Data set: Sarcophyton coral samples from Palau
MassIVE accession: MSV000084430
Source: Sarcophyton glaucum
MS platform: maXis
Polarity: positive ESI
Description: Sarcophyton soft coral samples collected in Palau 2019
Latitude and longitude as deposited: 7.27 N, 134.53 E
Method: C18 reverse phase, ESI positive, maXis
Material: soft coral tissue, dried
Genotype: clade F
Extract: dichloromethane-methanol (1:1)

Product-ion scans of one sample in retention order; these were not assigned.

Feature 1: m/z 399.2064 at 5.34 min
121.0731|1
337.1667|1
339.1826|24
340.1860|4
341.1923|1
357.1938|1
397.1905|1
399.2066|100

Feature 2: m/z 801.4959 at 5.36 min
339.1829|1
399.2057|1
409.2240|1
427.2031|1
467.2719|1
468.2795|1
485.2835|26
486.2870|8
487.2899|1
783.4875|1
784.4877|1
799.4796|1
801.4957|100

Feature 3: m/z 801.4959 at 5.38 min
339.1823|2
467.2740|1
468.2798|1
485.2837|34
486.2872|10
487.2896|2
783.4847|3
784.4897|1
801.4962|100

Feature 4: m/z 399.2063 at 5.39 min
93.0367|1
95.0528|1
105.0383|1
107.0543|1
109.0710|1
119.0581|1
121.0716|1
145.0751|1
147.0895|1
157.0776|1
159.0922|1
171.0936|1
175.0884|1
197.1102|1
336.3148|1
337.1676|1
339.1825|26
340.1858|5
341.1940|2
357.1953|1
397.1919|2
399.2063|100

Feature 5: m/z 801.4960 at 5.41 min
339.1816|2
441.2185|1
467.2718|1
468.2802|2
485.2837|38
486.2874|11
487.2900|2
783.4863|3
784.4894|2
801.4960|100

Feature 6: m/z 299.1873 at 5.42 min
91.0214|41
105.0380|61
107.0549|41
117.0408|43
119.0564|66
129.0427|42
131.0576|86
133.0739|53
143.0591|64
145.0750|100
147.0548|67
155.0610|67
157.0769|67
169.0772|67
171.0934|59
173.0731|62
183.0952|58
187.0905|45
195.0965|40
197.1124|63
253.1790|42
299.1880|50

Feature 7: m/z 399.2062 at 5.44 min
81.0355|1
95.0536|1
98.9428|1
119.0565|2
123.0868|1
131.0605|1
133.0751|1
143.0560|1
145.0751|3
147.0905|2
159.0924|3
173.1093|1
181.0810|1
183.0937|2
210.0483|2
211.1273|1
225.1095|5
339.1823|15
340.1869|4
341.1942|2
397.1890|2
399.2064|100

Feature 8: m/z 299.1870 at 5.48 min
105.0387|63
107.0553|33
119.0567|52
131.0581|54
133.0734|66
143.0596|78
145.0751|80
147.0912|31
155.0606|67
157.0768|94
159.0927|72
169.0780|100
171.0936|63
173.1099|43
183.0948|75
185.1104|56
197.1115|100
199.1277|30
211.1280|51
243.1204|44
253.1790|99
299.1877|76

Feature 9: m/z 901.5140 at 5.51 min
465.2612|1
496.3001|1
497.3057|1
525.2798|8
526.2841|2
527.2899|1
543.2910|1
585.3030|19
586.3063|7
587.3117|1
823.4858|1
841.4928|6
842.4952|3
843.4984|1
883.5054|1
884.5085|1
899.5138|1
901.5140|100

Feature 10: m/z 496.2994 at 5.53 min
195.0453|1
272.1466|5
273.1487|1
274.1260|1
290.1586|6
291.1622|2
298.1642|3
300.1472|1
318.1562|2
326.1603|1
344.1762|1
374.2944|1
376.3101|1
392.3044|1
432.2997|1
433.3051|1
434.3179|4
435.3199|1
436.2749|1
478.2891|4
479.2903|1
496.2997|100

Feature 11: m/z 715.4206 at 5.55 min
145.0753|5
157.0770|3
159.0924|5
171.0940|3
183.0946|3
185.1109|3
197.1122|6
211.1288|4
253.1790|24
254.1832|4
263.1643|3
271.1909|3
281.1760|9
299.1876|20
300.1910|3
339.1826|5
355.1788|4
359.2122|4
381.1947|4
399.2067|22
400.2114|5
715.4207|100

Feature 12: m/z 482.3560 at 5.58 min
86.0626|13
98.9512|2
104.0760|100
105.0795|7
124.9716|30
166.0394|5
184.0517|90
185.0561|6
360.2788|3
420.3019|5
424.2799|6
482.3559|57

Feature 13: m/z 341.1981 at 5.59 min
105.0388|1
114.0614|3
119.0568|1
131.0587|1
133.0739|2
143.0592|1
145.0750|2
155.0591|1
157.0774|1
159.0924|2
169.0773|1
171.0942|1
197.1116|1
198.2009|3
240.2515|17
241.2560|3
282.2654|9
283.2699|2
299.2925|8
300.2973|1
339.1805|1
341.1981|100

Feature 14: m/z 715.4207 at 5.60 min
321.1719|6
322.1733|2
337.1696|2
339.1829|6
340.1870|2
341.1986|21
342.2001|5
357.1934|22
358.1971|4
381.1955|40
382.1987|10
383.2049|2
385.2252|2
397.1901|6
398.1968|2
399.2066|41
400.2098|9
401.2198|5
653.3799|2
655.3953|2
713.4058|9
715.4212|100

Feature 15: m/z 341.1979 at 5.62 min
72.0448|1
105.0382|1
114.0615|7
119.0564|1
133.0745|1
145.0749|1
155.0606|1
159.0920|1
183.0938|1
187.0898|1
198.2013|7
199.2050|1
225.1081|1
240.2517|27
241.2544|4
281.1796|1
282.2651|14
283.2692|3
299.2923|16
300.2968|2
339.1826|1
341.1978|100

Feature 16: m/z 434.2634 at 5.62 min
125.0163|1
130.0019|5
144.0553|1
152.0428|4
161.0691|1
166.0603|15
167.0627|2
234.1292|18
235.1339|5
302.1967|7
303.1996|2
354.2674|2
370.2629|42
371.2662|10
372.2688|1
419.2412|3
420.2433|1
431.2359|1
431.2673|1
434.2640|100

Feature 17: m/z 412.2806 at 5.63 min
81.0350|12
90.0035|7
95.0533|16
107.0550|7
108.0172|41
109.0706|15
121.0725|8
123.0882|21
126.0630|4
135.0900|9
137.1058|9
149.1071|6
206.1340|6
212.1453|24
224.1459|27
225.1492|5
266.1960|7
280.2129|17
292.2130|8
330.2691|16
348.2796|100
349.2830|20

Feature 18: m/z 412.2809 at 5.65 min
81.0351|16
95.0531|23
108.0173|43
109.0707|15
121.0711|12
123.0878|20
137.0331|15
147.0918|11
206.1339|10
211.0744|35
212.0778|13
212.1442|23
216.0654|13
224.1461|24
280.2130|18
330.2680|12
348.2794|100
349.2827|18
353.1996|14
370.2118|15
396.1904|17
410.2517|10

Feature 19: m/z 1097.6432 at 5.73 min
321.1713|11
322.1746|2
381.1960|100
382.1988|45
383.2012|6

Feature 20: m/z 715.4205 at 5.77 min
147.0915|3
159.0921|4
183.0948|5
197.1113|4
211.1292|5
243.1200|4
253.1793|17
254.1831|3
263.1639|5
281.1756|15
299.1874|28
300.1910|5
339.1824|5
357.1941|93
358.1977|21
359.2111|25
360.2151|5
381.1944|7
399.2064|20
400.2101|5
713.4045|3
715.4206|100

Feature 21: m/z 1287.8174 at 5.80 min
655.3983|100
656.4019|43
657.4052|10

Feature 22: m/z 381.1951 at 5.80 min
105.0396|14
107.0552|13
109.0702|19
119.0568|16
131.0583|20
133.0736|28
143.0586|12
145.0742|19
147.0928|13
155.0609|12
159.0935|15
171.0933|12
187.0906|12
197.1117|14
211.1278|13
225.1093|15
253.1786|23
281.1414|13
321.1706|78
323.1852|13
339.1812|13
381.1949|100

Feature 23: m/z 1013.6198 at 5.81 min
655.3988|100
656.4022|45
657.4056|11
658.4096|3

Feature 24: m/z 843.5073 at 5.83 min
339.1813|1
381.1961|1
467.2718|1
485.2820|1
509.2860|1
510.2921|1
527.2958|15
528.3000|6
529.3031|1
671.3592|1
783.4822|1
784.4926|1
825.4966|1
826.5038|1
841.4914|3
843.5073|100

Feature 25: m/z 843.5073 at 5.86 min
339.1827|1
467.2738|1
527.2953|15
528.2997|6
529.3038|1
783.4861|1
784.4892|1
825.4935|1
841.4915|1
843.5070|100

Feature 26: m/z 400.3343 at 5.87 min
84.9943|100
85.9973|5
144.0759|14
239.2204|6
257.2317|2
341.2580|19
342.2617|4
400.3342|84

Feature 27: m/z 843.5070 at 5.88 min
339.1824|1
467.2720|2
481.2891|1
527.2955|22
528.2994|7
529.3040|1
783.4860|1
784.4921|1
825.4972|1
826.4992|1
841.4893|1
843.5069|100

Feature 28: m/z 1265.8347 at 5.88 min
259.1532|14
277.1669|10
285.1705|10
299.1880|9
303.1838|7
317.1984|9
339.2224|14
357.2319|13
551.3864|11
561.3735|7
569.3976|19
570.3998|8
579.3822|28
580.3848|12
597.3935|77
598.3965|34
599.4017|10
615.4041|100
616.4064|46
617.4115|10
633.4159|57
634.4188|29

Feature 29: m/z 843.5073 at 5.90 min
339.1835|1
467.2718|2
468.2757|1
527.2955|28
528.2993|9
529.3016|2
783.4832|1
825.4953|1
841.4926|1
843.5073|100

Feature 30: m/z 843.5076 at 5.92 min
339.1832|1
467.2726|2
468.2765|1
527.2960|25
528.2997|8
529.3026|1
783.4849|1
784.4875|1
825.4982|1
826.4995|1
843.5076|100

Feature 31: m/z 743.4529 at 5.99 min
323.1868|23
324.1902|5
381.1953|6
383.2109|100
384.2145|26
385.2192|4

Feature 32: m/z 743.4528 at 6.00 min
323.1867|24
324.1901|5
381.1958|8
382.1988|2
383.2109|100
384.2146|26
385.2217|5

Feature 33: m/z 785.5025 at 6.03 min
107.0546|8
109.0710|7
119.0566|7
133.0741|7
135.0896|16
149.1065|7
161.1088|7
175.0527|28
175.1245|7
259.1532|12
431.2880|9
467.2718|18
485.2817|17
486.2835|8
503.2744|25
504.2778|11
689.4587|11
707.4679|22
708.4749|16
767.4932|8
783.4847|100
785.4941|21

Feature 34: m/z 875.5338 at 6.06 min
371.2104|4
372.2148|1
467.2705|1
527.2952|24
528.2996|8
529.3023|2
543.2910|1
544.2964|1
815.5119|1
873.5198|5
875.5338|100

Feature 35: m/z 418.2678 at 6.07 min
107.0542|7
109.0708|10
133.0742|6
135.0895|8
143.0594|5
149.1050|7
150.0645|8
157.0752|8
159.0924|12
161.1081|12
173.1121|7
175.0893|7
199.1315|6
218.1337|19
233.1023|8
255.1960|6
271.1895|8
354.2674|43
355.2701|9
357.1611|7
403.2427|6
418.2688|100

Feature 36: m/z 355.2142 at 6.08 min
105.0393|1
119.0564|1
121.0722|1
131.0569|1
133.0756|1
143.0621|1
145.0751|1
157.0763|1
171.0937|1
183.0944|1
197.1103|1
225.1096|1
243.1264|1
254.2678|1
353.1982|35
355.2144|100

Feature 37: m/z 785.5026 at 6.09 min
107.0547|6
121.0726|7
135.0896|16
147.0904|6
175.0522|20
187.0549|5
217.1756|5
259.1551|8
405.2710|8
431.2890|9
467.2715|90
468.2759|32
469.2803|6
485.2801|11
486.2886|5
503.2763|15
504.2813|5
689.4590|8
707.4682|17
708.4759|11
783.4846|100
785.4929|19

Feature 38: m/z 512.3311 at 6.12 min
85.0665|16
88.0060|44
96.0490|18
98.9525|100
106.0180|40
119.0563|14
154.9859|84
159.0916|16
172.9980|44
185.9949|19
195.0828|14
204.0891|22
306.3017|67
307.3076|16
324.3136|74
325.3165|20
327.3134|28
402.2543|28
425.2928|25
460.3130|26
478.3233|44
509.3195|19

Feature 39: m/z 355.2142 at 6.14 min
131.0575|6
133.0375|11
143.0591|8
145.0753|8
155.0608|13
157.0770|13
169.0779|13
173.1099|7
181.0786|10
182.0873|6
183.0952|21
185.1107|8
197.0760|15
197.1121|25
207.0974|12
225.1094|100
243.1212|22
263.1640|7
281.1772|12
285.1346|32
353.1983|12
355.2144|58

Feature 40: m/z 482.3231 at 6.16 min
136.0466|11
150.0635|8
178.0974|4
206.1312|3
220.1491|7
276.2143|2
290.2316|2
347.2818|2
358.2984|41
359.3029|11
360.3140|3
407.2747|2
418.3226|60
419.3258|18
422.2996|100
423.3024|27
424.2998|7
467.3002|3
482.3229|93

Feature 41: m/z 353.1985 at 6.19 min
105.0386|1
119.0567|1
120.0590|1
131.0585|1
133.0743|1
143.0580|1
145.0762|1
147.0901|1
157.0751|1
159.0912|1
179.1206|1
180.1255|1
185.0720|1
194.0759|2
195.0817|1
196.0725|1
203.0807|2
204.0845|1
337.1364|1
338.1429|1
351.2695|1
353.1990|100

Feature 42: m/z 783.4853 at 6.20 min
135.0896|1
147.0912|1
175.0526|1
319.2129|1
339.1820|3
340.1827|1
353.2011|2
430.2881|2
431.2891|1
434.3342|4
435.3348|1
465.2592|1
467.2723|30
468.2761|9
469.2782|2
485.2837|1
707.4683|1
713.4062|1
714.4095|1
765.4724|1
781.4710|2
783.4852|100

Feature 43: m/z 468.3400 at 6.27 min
98.9522|8
141.9997|3
154.9858|8
172.9977|2
294.3024|100
295.3066|21
296.3092|2
312.3141|24
313.3180|5
327.3148|3
392.2863|7
425.2964|3
448.3122|6
466.3248|10

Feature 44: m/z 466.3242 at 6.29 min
98.9523|2
154.9855|5
294.3025|100
295.3056|25
296.3092|2
312.3143|25
313.3177|6
392.2851|7
448.3133|6
466.3246|10

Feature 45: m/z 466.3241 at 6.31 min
84.0468|2
98.9524|3
154.9847|5
294.3026|100
295.3057|24
296.3087|2
312.3139|25
313.3177|6
392.2849|6
426.2551|2
448.3120|5
463.2367|14
464.2310|31
466.3238|8

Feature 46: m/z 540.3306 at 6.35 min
124.0086|2
194.0573|4
236.1080|2
358.2989|12
359.3023|2
374.2946|6
416.3068|55
417.3103|15
418.3217|19
419.3265|5
420.2841|2
434.3186|12
435.3211|4
465.2845|2
476.3304|59
477.3338|18
478.3359|2
480.3074|67
481.3112|19
482.3080|5
525.3083|3
540.3301|100

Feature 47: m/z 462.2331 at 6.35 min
107.0551|2
121.0716|1
135.0899|2
149.0710|1
165.0681|2
177.0697|2
194.0757|1
203.0798|2
217.0642|2
232.1479|2
287.2236|2
288.1789|4
289.1853|1
294.3014|24
312.3133|5
315.1484|1
352.1530|1
398.2595|2
426.2548|9
427.2586|3
460.2623|1
462.2330|100

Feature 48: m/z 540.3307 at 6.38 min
100.0435|4
184.0535|7
185.1098|3
358.2988|12
359.3046|6
374.2954|10
416.3081|57
417.3103|18
418.3208|17
419.3263|8
434.3193|10
435.3174|3
465.2831|4
476.3298|66
477.3322|18
480.3080|80
481.2607|4
481.3100|21
482.3097|5
537.3285|3
537.3929|4
540.3304|100

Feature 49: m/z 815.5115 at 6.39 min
353.1992|3
354.2014|1
485.2836|25
486.2875|7
487.2899|1
813.4968|1
815.5118|100

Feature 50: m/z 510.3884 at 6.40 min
86.0625|11
102.0599|3
104.0759|100
105.0798|7
124.9716|19
166.0396|4
184.0513|77
185.0552|6
508.3754|3
510.3881|68

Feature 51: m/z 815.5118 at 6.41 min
353.1989|5
354.2015|1
485.2835|35
486.2881|11
487.2911|2
813.4984|1
815.5119|100

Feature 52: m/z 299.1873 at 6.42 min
105.0384|65
119.0562|54
131.0585|82
133.0739|72
143.0591|87
145.0752|88
155.0605|63
157.0763|85
159.0558|51
159.0925|100
161.0718|52
169.0777|67
171.0940|86
173.0730|60
183.0964|88
187.0889|49
197.1119|74
199.1286|65
211.1297|54
215.1238|54
253.1779|84
299.1867|74

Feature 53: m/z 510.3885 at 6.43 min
86.0629|12
104.0760|100
105.0794|6
124.9712|23
159.0937|2
166.0384|4
184.0517|80
185.0546|5
194.0756|3
240.0805|4
350.1914|4
353.1942|2
387.1750|3
508.3714|14
510.3887|68

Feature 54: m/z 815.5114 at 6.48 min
135.0899|1
175.0535|1
353.1988|5
354.2016|2
467.2736|5
471.3249|4
485.2835|56
486.2875|20
487.2911|4
488.3329|4
797.4974|4
798.5032|1
813.5250|10
815.5118|100

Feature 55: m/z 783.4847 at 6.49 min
184.0521|1
319.2141|1
339.1803|2
419.3182|4
420.3197|1
465.2539|2
466.2633|1
467.2722|32
468.2770|11
469.2804|2
471.3248|2
765.4714|1
781.4666|4
783.4846|100

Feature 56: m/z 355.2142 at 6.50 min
81.0348|2
119.0554|2
131.0570|2
133.0721|3
143.0594|6
145.0755|3
155.0638|3
157.0775|3
173.1065|2
181.0771|2
183.0926|5
195.0935|5
196.1035|3
197.1110|4
199.1274|3
209.1129|5
213.1069|3
279.1879|2
281.1997|2
299.2137|4
353.1989|43
355.2138|100

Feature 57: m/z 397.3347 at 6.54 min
70.0285|12
97.0435|4
113.0408|2
115.0569|100
116.0604|5
141.0390|7
361.3101|4
379.3229|5

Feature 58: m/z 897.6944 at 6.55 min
75.0086|7
85.0673|3
93.0218|27
133.0221|2
141.1374|2
299.2819|6
317.2932|100
318.2964|24
319.3000|2
395.3073|5
471.3256|4

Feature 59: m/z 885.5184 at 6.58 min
381.1943|1
438.2943|1
440.3116|7
441.3181|1
467.2719|1
471.3243|2
509.2853|1
527.2955|22
528.3005|7
529.3027|1
530.3074|1
765.4726|1
807.4928|1
823.4788|1
825.4965|8
826.4998|5
827.5012|1
867.5129|1
868.5077|1
883.5020|7
885.5181|100

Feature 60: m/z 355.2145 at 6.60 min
81.0355|2
93.0367|2
105.0397|2
109.0701|1
119.0568|2
121.0715|2
131.0585|5
133.0741|3
143.0587|2
145.0758|6
157.0744|2
159.0916|1
169.0768|1
171.0920|1
181.0787|2
183.0951|2
195.0844|1
201.1466|1
310.3347|61
311.3369|13
353.1973|3
355.2144|100

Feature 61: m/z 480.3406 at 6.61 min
98.0644|5
98.9523|4
154.9857|6
172.9980|2
308.3191|100
309.3229|24
310.3255|3
326.3304|16
327.3360|5
406.3020|4
462.3315|3
480.3416|9

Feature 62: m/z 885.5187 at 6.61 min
381.1960|2
467.2739|1
509.2854|1
527.2954|30
528.2994|10
529.3039|2
807.4839|1
808.4901|1
825.4963|5
826.5016|3
827.5033|1
867.5084|1
883.5042|2
885.5184|100

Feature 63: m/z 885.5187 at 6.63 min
381.1965|2
467.2711|1
509.2847|1
527.2956|35
528.2994|13
529.3024|3
807.4861|2
808.4903|1
825.4963|5
826.4995|3
827.5071|1
867.5104|2
868.5098|1
883.5024|2
885.5185|100
